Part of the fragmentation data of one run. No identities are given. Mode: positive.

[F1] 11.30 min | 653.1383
[337.107]=1000 [117.091]=267 [338.111]=236 [137.108]=180 [108.086]=179 [157.123]=169 [87.047]=166 [175.135]=151 [99.081]=138 [233.177]=128 [447.291]=119 [505.338]=110 [389.254]=105 [621.419]=99.

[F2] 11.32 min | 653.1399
[337.106]=1000 [108.087]=288 [117.091]=219 [137.107]=184 [99.080]=154 [338.110]=149 [175.134]=133 [115.075]=126 [166.127]=115 [505.340]=112 [233.176]=106 [157.123]=106 [87.044]=93 [447.292]=93.

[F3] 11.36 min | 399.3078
[399.311]=1000 [352.679]=438 [248.074]=180 [115.964]=176 [116.974]=125 [133.975]=123 [353.186]=118 [344.665]=102 [117.961]=80 [353.683]=80 [264.101]=72 [324.652]=69 [191.142]=67 [271.107]=63.

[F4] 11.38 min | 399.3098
[399.309]=1000 [115.965]=195 [352.680]=166 [248.072]=94 [117.960]=81 [133.977]=76 [353.186]=74 [344.672]=73 [116.974]=68 [118.968]=64 [271.112]=55 [397.290]=51 [264.103]=51.

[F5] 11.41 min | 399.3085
[399.310]=1000 [115.964]=158 [117.962]=122 [116.973]=99 [133.976]=74 [352.679]=74 [118.968]=72 [353.185]=52 [109.105]=50 [135.969]=48.

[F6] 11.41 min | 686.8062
[686.805]=1000 [621.419]=86 [409.274]=80 [389.254]=72 [117.093]=70 [447.290]=70 [438.288]=67 [496.332]=66 [563.380]=65 [525.354]=63 [679.466]=57 [380.250]=56 [505.340]=55 [438.789]=42.

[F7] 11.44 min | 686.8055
[686.807]=1000 [438.289]=71 [409.265]=61 [447.294]=56 [389.251]=56 [467.312]=54 [505.337]=52 [525.357]=48 [679.461]=48 [621.425]=47 [380.245]=43 [496.331]=42 [409.772]=37 [117.092]=36.

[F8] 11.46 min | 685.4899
[438.288]=1000 [467.312]=917 [117.092]=888 [563.378]=786 [409.269]=772 [505.338]=768 [621.422]=762 [447.293]=743 [389.254]=690 [380.249]=633 [679.462]=604 [186.127]=600 [496.332]=578 [175.136]=572.

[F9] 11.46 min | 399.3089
[399.310]=1000 [115.964]=165 [117.962]=90 [105.033]=88 [133.976]=84 [379.310]=54 [397.289]=50 [135.971]=44 [373.964]=44.

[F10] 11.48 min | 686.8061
[686.806]=1000 [438.291]=71 [447.294]=67 [467.310]=64 [621.420]=62 [505.336]=60 [409.269]=59 [389.252]=53 [380.247]=51 [679.462]=51 [563.378]=50 [117.092]=44 [496.334]=41 [409.772]=40.

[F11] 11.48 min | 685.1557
[447.292]=1000 [438.289]=973 [505.337]=906 [679.463]=829 [467.312]=751 [389.252]=719 [496.330]=713 [409.269]=707 [563.379]=699 [621.421]=698 [117.093]=608 [380.249]=602 [233.177]=499 [438.789]=486.

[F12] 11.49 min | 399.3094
[399.309]=1000 [115.967]=251 [133.976]=94 [149.989]=63 [116.971]=60 [105.033]=51 [117.962]=47.

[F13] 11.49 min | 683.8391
[447.292]=1000 [679.462]=885 [438.290]=830 [467.312]=805 [409.269]=730 [621.422]=726 [505.334]=700 [389.254]=698 [525.356]=695 [496.332]=603 [175.134]=534 [117.093]=520 [380.250]=494 [563.378]=477.

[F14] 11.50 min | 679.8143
[365.138]=1000 [337.105]=519 [447.295]=274 [117.093]=233 [505.338]=214 [467.313]=196 [389.251]=195 [676.788]=184 [563.374]=179 [175.135]=174 [366.142]=174 [496.331]=172 [438.287]=167 [380.249]=143.

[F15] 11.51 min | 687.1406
[687.141]=1000 [438.288]=62 [447.295]=62 [467.310]=54 [409.269]=50 [679.462]=47 [621.423]=46 [505.337]=44 [389.251]=44 [496.328]=40 [563.377]=39 [175.133]=34 [380.249]=34 [117.092]=32.

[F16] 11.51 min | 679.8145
[365.137]=1000 [337.106]=625 [447.294]=394 [467.310]=361 [438.289]=324 [117.091]=320 [505.334]=291 [563.372]=265 [389.249]=252 [380.251]=223 [621.420]=223 [366.139]=203 [409.272]=192 [496.330]=190.

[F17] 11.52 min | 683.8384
[467.312]=1000 [409.270]=882 [563.377]=881 [447.294]=854 [389.253]=837 [505.337]=780 [438.293]=769 [496.333]=721 [679.463]=678 [621.420]=651 [467.815]=625 [380.248]=587 [117.091]=583 [175.134]=516.

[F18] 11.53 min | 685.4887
[447.295]=1000 [621.419]=852 [679.462]=833 [389.253]=829 [438.292]=829 [467.309]=800 [409.268]=791 [563.379]=763 [505.336]=760 [380.248]=621 [496.332]=580 [175.134]=502 [117.093]=500 [554.372]=420.

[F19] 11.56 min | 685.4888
[438.290]=1000 [679.464]=945 [621.420]=921 [467.311]=882 [505.336]=850 [409.270]=842 [563.379]=802 [447.294]=802 [117.092]=676 [389.251]=669 [380.247]=625 [496.333]=625 [175.134]=499 [525.353]=491.

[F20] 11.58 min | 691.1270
[687.475]=1000 [687.808]=865 [688.145]=417 [687.139]=142 [688.479]=116 [688.814]=42 [679.464]=22.

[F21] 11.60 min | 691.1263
[687.476]=1000 [687.811]=690 [688.145]=364 [687.144]=136 [688.481]=91 [688.813]=41 [307.103]=25 [174.073]=21 [365.149]=21.

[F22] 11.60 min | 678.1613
[365.138]=1000 [337.106]=477 [438.293]=447 [467.314]=413 [447.295]=372 [409.269]=367 [380.248]=354 [389.249]=316 [351.228]=260 [496.330]=257 [117.092]=251 [366.143]=233 [505.335]=228 [186.126]=221.

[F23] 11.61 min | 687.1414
[687.141]=1000 [447.294]=49 [438.291]=48 [679.462]=46 [409.269]=42 [389.251]=40 [621.420]=39 [496.332]=39 [467.310]=38 [563.376]=36 [505.337]=35 [380.247]=34 [467.812]=29 [117.092]=27.

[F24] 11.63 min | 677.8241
[365.137]=1000 [337.106]=539 [409.271]=425 [496.333]=417 [447.296]=334 [467.313]=308 [438.289]=295 [505.336]=284 [389.253]=268 [409.770]=261 [380.247]=233 [175.133]=221 [525.352]=219 [621.424]=204.

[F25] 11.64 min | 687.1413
[687.141]=1000 [467.311]=50 [447.293]=49 [438.289]=48 [409.271]=46 [679.462]=42 [563.377]=42 [621.419]=40 [505.338]=38 [380.248]=36 [389.252]=35 [496.331]=34 [525.353]=28 [438.792]=26.

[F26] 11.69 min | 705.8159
[705.817]=1000 [365.138]=697 [687.137]=221 [686.806]=170 [687.477]=131 [366.137]=129 [505.334]=89 [380.243]=73 [525.363]=73 [115.074]=71 [447.294]=68 [621.419]=66 [389.247]=65 [445.273]=64.

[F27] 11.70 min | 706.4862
[706.486]=1000 [365.136]=617 [687.139]=175 [366.141]=150 [686.803]=145 [467.312]=106 [679.471]=101 [409.270]=98 [687.474]=94 [117.092]=80 [447.295]=77 [505.332]=75 [438.791]=63 [525.352]=63.

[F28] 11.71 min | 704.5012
[365.136]=1000 [686.820]=290 [447.294]=248 [366.143]=231 [554.371]=191 [389.244]=179 [387.235]=165 [313.202]=161 [621.430]=159 [175.137]=150 [563.379]=150 [467.315]=146 [409.266]=145 [505.331]=141.

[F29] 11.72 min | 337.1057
[337.106]=1000 [335.190]=78 [115.967]=46.

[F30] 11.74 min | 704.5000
[365.136]=1000 [117.091]=298 [447.296]=279 [505.339]=210 [563.377]=197 [621.415]=197 [438.289]=197 [380.245]=184 [389.251]=179 [679.464]=167 [409.268]=166 [366.135]=161 [438.794]=138 [496.333]=134.

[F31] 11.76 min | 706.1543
[706.152]=1000 [365.136]=165 [467.308]=58 [679.462]=54 [366.137]=52 [621.419]=51 [496.335]=45 [447.296]=45 [563.379]=44 [438.291]=39 [554.374]=36 [117.092]=35 [687.142]=33 [409.264]=31.

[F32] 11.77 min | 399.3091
[399.309]=1000 [115.966]=142 [116.973]=72 [397.291]=50 [373.963]=42 [117.958]=42.

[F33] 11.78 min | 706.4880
[706.487]=1000 [365.138]=144 [438.289]=71 [496.331]=50 [409.268]=48 [447.293]=44 [380.247]=44 [467.313]=43 [505.334]=41 [389.254]=39 [679.461]=38 [621.418]=35 [366.144]=27 [409.771]=26.

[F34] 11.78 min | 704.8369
[365.137]=1000 [496.333]=560 [467.311]=404 [438.288]=397 [409.269]=395 [505.335]=368 [621.419]=368 [679.460]=333 [380.249]=325 [563.381]=319 [525.352]=313 [447.297]=275 [389.252]=258 [554.378]=227.

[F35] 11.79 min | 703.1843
[365.137]=1000 [438.292]=807 [496.331]=798 [409.265]=790 [447.292]=777 [117.092]=711 [679.459]=707 [505.335]=651 [563.375]=568 [467.313]=567 [467.813]=521 [621.422]=504 [389.252]=412 [175.133]=397.

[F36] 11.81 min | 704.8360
[365.137]=1000 [447.293]=759 [409.270]=722 [438.292]=660 [679.463]=544 [467.309]=535 [496.332]=508 [505.332]=489 [380.247]=482 [117.091]=475 [157.103]=425 [621.414]=404 [438.792]=403 [389.253]=389.

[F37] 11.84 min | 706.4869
[706.488]=1000 [467.311]=62 [365.138]=59 [438.290]=49 [409.268]=40 [447.293]=38 [496.330]=37 [563.378]=35 [467.812]=34 [389.251]=32 [679.460]=31 [621.418]=31 [505.334]=30 [380.246]=30.

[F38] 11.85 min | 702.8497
[438.291]=1000 [467.310]=854 [380.246]=744 [447.294]=738 [389.253]=709 [409.271]=698 [621.420]=688 [679.466]=656 [496.331]=634 [467.813]=618 [525.354]=552 [505.334]=530 [409.773]=524 [563.375]=510.

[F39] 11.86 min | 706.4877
[706.488]=1000 [365.138]=49 [467.308]=45 [496.334]=41 [679.459]=41 [409.267]=38 [438.289]=36 [447.294]=35 [380.245]=35 [525.352]=30 [621.420]=30 [505.336]=29 [563.381]=28 [389.250]=27.

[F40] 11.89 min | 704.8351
[438.288]=1000 [447.294]=874 [409.268]=864 [365.138]=809 [467.309]=772 [389.253]=770 [679.461]=758 [563.379]=747 [380.247]=721 [505.335]=701 [496.331]=698 [621.419]=667 [525.352]=499 [496.833]=487.

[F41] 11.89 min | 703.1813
[438.287]=1000 [389.250]=888 [409.268]=877 [447.292]=813 [505.337]=760 [496.332]=703 [621.421]=693 [467.311]=663 [679.463]=663 [380.245]=583 [117.092]=573 [365.136]=563 [525.353]=521 [175.133]=512.

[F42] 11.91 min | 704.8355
[679.463]=1000 [438.288]=960 [467.311]=939 [447.294]=849 [409.267]=845 [621.421]=831 [505.335]=799 [389.253]=795 [365.137]=772 [496.331]=725 [380.248]=706 [563.378]=705 [186.126]=537 [117.092]=521.

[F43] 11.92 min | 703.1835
[467.311]=1000 [496.334]=938 [447.292]=879 [409.268]=868 [679.459]=849 [438.288]=825 [505.334]=689 [389.251]=656 [380.248]=639 [117.092]=629 [438.791]=623 [563.379]=605 [525.352]=582 [621.420]=534.

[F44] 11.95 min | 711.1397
[707.490]=1000 [707.826]=402 [707.161]=223 [365.139]=190 [708.157]=142 [366.142]=112 [706.826]=83 [711.143]=62 [708.490]=57 [307.106]=51 [563.372]=45 [203.092]=44 [679.455]=41 [621.415]=40.

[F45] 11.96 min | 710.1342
[706.821]=1000 [706.487]=959 [707.157]=651 [707.491]=239 [706.153]=84 [707.822]=81 [365.137]=46.

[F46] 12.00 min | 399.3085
[399.309]=1000 [115.965]=137 [117.961]=58 [116.973]=47.

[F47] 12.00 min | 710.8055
[707.154]=1000 [707.491]=473 [707.823]=222 [706.822]=194 [365.138]=144 [708.159]=57 [706.484]=54 [366.138]=47 [708.494]=28 [706.674]=20.

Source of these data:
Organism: Homo sapiens
Mass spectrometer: maXis
Preparation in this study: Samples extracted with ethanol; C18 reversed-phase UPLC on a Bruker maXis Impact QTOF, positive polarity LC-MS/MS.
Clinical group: healthy late preterm infant
Material: feces
Method: C18 RP-UPLC maXis Impact positive mode
